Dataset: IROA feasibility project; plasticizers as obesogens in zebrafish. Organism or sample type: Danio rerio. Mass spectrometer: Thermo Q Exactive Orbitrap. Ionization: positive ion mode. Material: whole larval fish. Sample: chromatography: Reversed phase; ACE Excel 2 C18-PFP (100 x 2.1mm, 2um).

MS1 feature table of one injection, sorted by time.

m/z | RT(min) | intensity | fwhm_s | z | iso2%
305.267 | 13.97 | 5.5e4 | 4 | 1 | -
237.184 | 13.98 | 5.1e4 | 3 | 1 | -
85.076 | 13.98 | 4.1e4 | 1 | - | -
272.257 | 13.98 | 3.8e4 | 4 | - | -
349.270 | 13.98 | 4.6e4 | 3 | 1 | -
309.277 | 13.98 | 3.7e4 | 3 | 1 | -
84.058 | 13.99 | 3.8e4 | 7 | - | -
325.144 | 14.01 | 1.6e5 | 2 | 1 | -
81.521 | 14.02 | 1.9e5 | 3 | - | -
271.227 | 14.03 | 5.4e4 | 3 | - | -
703.215 | 14.03 | 4.8e4 | 16 | - | -
84.058 | 14.05 | 4.1e4 | 1 | - | -
88.076 | 14.05 | 1.3e5 | 11 | - | -
327.231 | 14.05 | 3.9e4 | 2 | 1 | -
704.212 | 14.05 | 3.8e4 | 15 | - | -
79.018 | 14.06 | 5.4e4 | 15 | - | -
197.153 | 14.06 | 4.2e4 | 4 | - | -
410.348 | 14.07 | 7.5e4 | 3 | 1 | -
209.154 | 14.07 | 2.0e5 | 3 | 1 | -
153.091 | 14.07 | 1.2e5 | 3 | 1 | -
707.166 | 14.07 | 6.1e4 | 17 | - | -
702.215 | 14.08 | 6.9e4 | 16 | - | -
327.076 | 14.08 | 1.4e5 | 2 | 1 | -
84.058 | 14.08 | 4.0e4 | 2 | - | -
81.521 | 14.11 | 1.7e5 | 4 | - | -
283.224 | 14.14 | 1.6e5 | 3 | 1 | -
295.227 | 14.14 | 4.3e4 | 4 | 1 | -
366.320 | 14.14 | 2.0e5 | 3 | 1 | -
261.241 | 14.14 | 1.0e5 | 3 | 1 | -
349.294 | 14.14 | 8.7e4 | 3 | 1 | -
371.277 | 14.15 | 7.8e4 | 3 | 1 | -
363.220 | 14.16 | 2.4e5 | 3 | 1 | -
300.290 | 14.16 | 4.9e4 | 4 | 1 | -
385.201 | 14.16 | 4.2e4 | 2 | - | -
271.227 | 14.16 | 4.1e4 | 3 | 1 | -
283.262 | 14.17 | 4.9e4 | 5 | 1 | -
88.076 | 14.17 | 1.2e5 | 3 | - | -
199.169 | 14.17 | 8.5e4 | 3 | 1 | -
85.076 | 14.19 | 5.3e4 | 1 | - | -
335.233 | 14.20 | 7.3e4 | 3 | 1 | 6
316.321 | 14.20 | 6.6e4 | 4 | - | -
161.096 | 14.20 | 2.7e5 | 3 | 1 | 4
315.135 | 14.20 | 2.0e5 | 3 | 1 | 10
81.520 | 14.20 | 1.7e5 | 2 | - | -
255.231 | 14.20 | 8.1e4 | 3 | 1 | -
337.211 | 14.20 | 7.5e4 | 3 | 1 | -
336.215 | 14.20 | 6.1e4 | 3 | - | -
320.220 | 14.20 | 5.6e4 | 3 | - | -
163.075 | 14.20 | 4.2e4 | 3 | - | -
181.086 | 14.20 | 3.8e4 | 2 | - | -
306.205 | 14.20 | 9.9e4 | 3 | 1 | -
175.112 | 14.20 | 4.2e4 | 3 | - | -
84.058 | 14.20 | 4.0e4 | 7 | - | -
322.293 | 14.21 | 2.5e5 | 3 | 1 | -
305.267 | 14.21 | 1.8e5 | 3 | 1 | -
327.250 | 14.21 | 1.7e5 | 3 | 1 | -
213.185 | 14.22 | 6.4e4 | 4 | 1 | -
365.265 | 14.22 | 5.1e4 | 5 | 1 | -
546.401 | 14.24 | 4.5e4 | 4 | 1 | -
283.262 | 14.27 | 1.2e5 | 3 | 1 | -
365.135 | 14.28 | 9.0e4 | 3 | 1 | -
163.075 | 14.29 | 9.6e4 | 3 | 1 | -
343.154 | 14.29 | 4.1e4 | 3 | 1 | -
81.521 | 14.29 | 1.4e5 | 5 | - | -
233.190 | 14.29 | 1.0e5 | 3 | 1 | -
218.153 | 14.30 | 8.7e4 | 3 | - | -
251.200 | 14.30 | 4.9e4 | 3 | - | -
281.247 | 14.30 | 3.7e4 | 3 | - | -
502.371 | 14.30 | 5.8e4 | 4 | 1 | -
278.269 | 14.31 | 9.9e4 | 3 | 1 | -
283.224 | 14.31 | 2.7e5 | 3 | 1 | -
261.241 | 14.31 | 2.5e5 | 3 | 1 | -
253.215 | 14.31 | 3.7e4 | 4 | - | -
84.058 | 14.33 | 3.8e4 | 3 | - | -
269.247 | 14.35 | 2.4e5 | 3 | 1 | -
291.229 | 14.35 | 1.1e5 | 3 | 1 | -
286.273 | 14.35 | 5.2e4 | 3 | 1 | -
225.221 | 14.35 | 4.6e4 | 19 | 1 | -
79.018 | 14.35 | 3.6e4 | 22 | - | -
81.521 | 14.35 | 1.2e5 | 2 | - | -
195.174 | 14.35 | 5.6e4 | 4 | 1 | -
84.057 | 14.35 | 4.0e4 | 1 | - | -
283.262 | 14.36 | 7.0e4 | 3 | 1 | -
458.346 | 14.37 | 9.4e4 | 4 | - | -
84.058 | 14.38 | 4.1e4 | 2 | - | -
84.058 | 14.40 | 4.4e4 | 2 | - | -
269.211 | 14.40 | 3.8e4 | 3 | - | -
81.521 | 14.41 | 1.1e5 | 5 | - | -
414.322 | 14.44 | 1.3e5 | 4 | 1 | -
88.076 | 14.45 | 1.3e5 | 24 | - | -
484.254 | 14.45 | 5.3e4 | 2 | 1 | -
419.278 | 14.45 | 5.2e4 | 5 | 1 | -
241.215 | 14.45 | 4.2e4 | 20 | - | -
299.200 | 14.45 | 3.9e4 | 3 | 1 | -
300.290 | 14.45 | 6.0e4 | 5 | 1 | -
283.262 | 14.46 | 2.6e5 | 3 | 1 | -
350.303 | 14.46 | 8.0e4 | 3 | 1 | -
328.320 | 14.46 | 6.0e4 | 3 | 1 | -
265.252 | 14.46 | 5.2e4 | 2 | 1 | -
310.309 | 14.46 | 8.5e4 | 3 | 1 | -
